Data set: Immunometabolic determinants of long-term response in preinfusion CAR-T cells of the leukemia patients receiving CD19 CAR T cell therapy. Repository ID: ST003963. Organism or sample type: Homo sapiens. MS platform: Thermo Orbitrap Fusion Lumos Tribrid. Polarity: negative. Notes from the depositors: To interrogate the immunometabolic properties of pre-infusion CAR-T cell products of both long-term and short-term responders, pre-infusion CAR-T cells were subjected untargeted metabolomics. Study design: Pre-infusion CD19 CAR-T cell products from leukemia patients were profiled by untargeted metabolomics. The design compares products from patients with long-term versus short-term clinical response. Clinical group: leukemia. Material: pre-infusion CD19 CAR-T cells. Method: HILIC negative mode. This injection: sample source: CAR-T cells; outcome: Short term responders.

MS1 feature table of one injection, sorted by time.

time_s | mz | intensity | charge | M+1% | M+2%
92 | 124.9840 | 1.2e5 | - | - | -
94 | 115.0400 | 3.3e5 | - | - | -
94 | 143.9914 | 9.6e4 | - | - | -
94 | 277.1443 | 5.1e4 | - | - | -
95 | 372.9718 | 4.8e4 | - | - | -
95 | 158.9481 | 3.8e4 | - | - | -
96 | 202.1118 | 7.6e4 | - | - | -
96 | 85.0059 | 3.6e4 | - | - | -
96 | 178.2909 | 3.8e4 | - | - | -
97 | 116.9341 | 2.9e5 | - | - | -
98 | 202.0581 | 1.0e5 | - | - | -
98 | 201.6861 | 9.9e4 | - | - | -
98 | 297.1342 | 8.7e4 | - | - | -
98 | 119.9470 | 6.0e4 | - | - | -
98 | 202.4764 | 5.7e4 | - | - | -
98 | 173.1183 | 5.2e4 | - | - | -
99 | 94.9806 | 2.8e5 | - | - | -
99 | 114.9492 | 1.1e5 | - | - | -
99 | 285.8880 | 5.8e4 | - | - | -
99 | 277.1841 | 5.2e4 | - | - | -
99 | 288.0237 | 3.0e4 | - | - | -
99 | 123.9021 | 2.7e5 | - | - | -
99 | 254.9612 | 3.0e4 | - | - | -
100 | 85.0065 | 4.5e4 | - | - | -
101 | 243.1235 | 3.0e4 | - | - | -
102 | 121.0295 | 3.0e5 | - | - | -
102 | 101.0244 | 2.4e5 | - | - | -
102 | 202.0612 | 2.3e5 | - | - | -
102 | 202.0994 | 1.4e5 | - | - | -
102 | 89.8136 | 4.0e4 | - | - | -
102 | 225.1128 | 3.1e4 | - | - | -
102 | 94.9806 | 2.6e5 | - | - | -
102 | 202.0511 | 9.1e4 | - | - | -
102 | 130.9573 | 3.8e4 | - | - | -
102 | 158.8710 | 3.5e4 | - | - | -
103 | 131.0348 | 7.6e4 | - | - | -
103 | 112.9991 | 3.1e5 | - | - | -
104 | 159.0662 | 2.3e5 | - | - | -
104 | 125.9000 | 1.3e5 | - | - | -
104 | 288.0130 | 1.1e5 | - | - | -
104 | 132.8678 | 7.7e4 | - | - | -
104 | 202.0162 | 3.8e4 | - | - | -
104 | 113.9942 | 1.0e5 | - | - | -
105 | 116.9342 | 3.1e5 | - | - | -
105 | 139.9381 | 2.1e5 | - | - | -
105 | 158.9463 | 5.6e4 | - | - | -
105 | 202.4739 | 1.0e5 | - | - | -
105 | 202.0454 | 9.4e4 | - | - | -
106 | 94.9806 | 2.6e5 | - | - | -
106 | 102.0098 | 8.8e4 | - | - | -
107 | 288.0183 | 5.3e4 | - | - | -
107 | 161.9357 | 4.4e4 | - | - | -
108 | 194.9061 | 3.0e5 | - | - | -
108 | 202.0577 | 2.1e5 | - | - | -
108 | 119.9761 | 8.7e4 | - | - | -
108 | 272.8832 | 5.6e4 | - | - | -
108 | 305.9867 | 3.5e4 | - | - | -
109 | 116.9341 | 3.0e5 | - | - | -
109 | 202.0963 | 2.2e5 | - | - | -
109 | 133.9918 | 1.4e5 | - | - | -
109 | 202.4732 | 1.3e5 | - | - | -
109 | 201.6819 | 8.4e4 | - | - | -
109 | 214.1445 | 5.9e4 | - | - | -
109 | 238.9126 | 5.6e4 | - | - | -
109 | 236.9530 | 5.3e4 | - | - | -
109 | 156.0052 | 4.5e4 | - | - | -
109 | 89.8136 | 4.5e4 | - | - | -
109 | 171.9579 | 3.3e4 | - | - | -
109 | 85.0066 | 4.2e4 | - | - | -
110 | 112.9824 | 6.3e4 | - | - | -
110 | 202.4752 | 1.1e5 | - | - | -
110 | 158.9458 | 6.8e4 | - | - | -
110 | 116.9724 | 3.1e4 | - | - | -
111 | 113.9942 | 8.5e4 | - | - | -
111 | 217.1079 | 5.8e4 | - | - | -
112 | 94.9806 | 2.7e5 | - | - | -
112 | 265.9467 | 6.5e4 | - | - | -
112 | 202.0342 | 4.4e4 | - | - | -
113 | 125.9289 | 6.1e4 | - | - | -
113 | 160.9356 | 3.3e5 | - | - | -
113 | 123.9021 | 3.0e5 | - | - | -
113 | 98.0247 | 2.0e5 | - | - | -
113 | 116.0099 | 6.0e4 | - | - | -
113 | 146.9084 | 4.8e4 | - | - | -
113 | 201.9867 | 3.5e4 | - | - | -
113 | 94.0047 | 3.5e4 | - | - | -
114 | 182.9886 | 3.5e5 | - | - | -
114 | 112.9896 | 1.7e5 | - | - | -
114 | 158.9463 | 6.0e4 | - | - | -
114 | 158.9483 | 4.4e4 | - | - | -
114 | 195.0498 | 4.3e4 | - | - | -
114 | 134.8653 | 4.2e4 | - | - | -
114 | 164.9513 | 3.8e4 | - | - | -
114 | 88.0147 | 3.7e4 | - | - | -
115 | 263.9496 | 1.8e5 | 1 | 11 | -
115 | 93.0346 | 3.0e4 | - | - | -
115 | 136.9421 | 6.7e4 | - | - | -
115 | 84.0284 | 4.6e4 | - | - | -
115 | 193.8803 | 3.4e4 | - | - | -
115 | 248.0800 | 3.2e4 | - | - | -
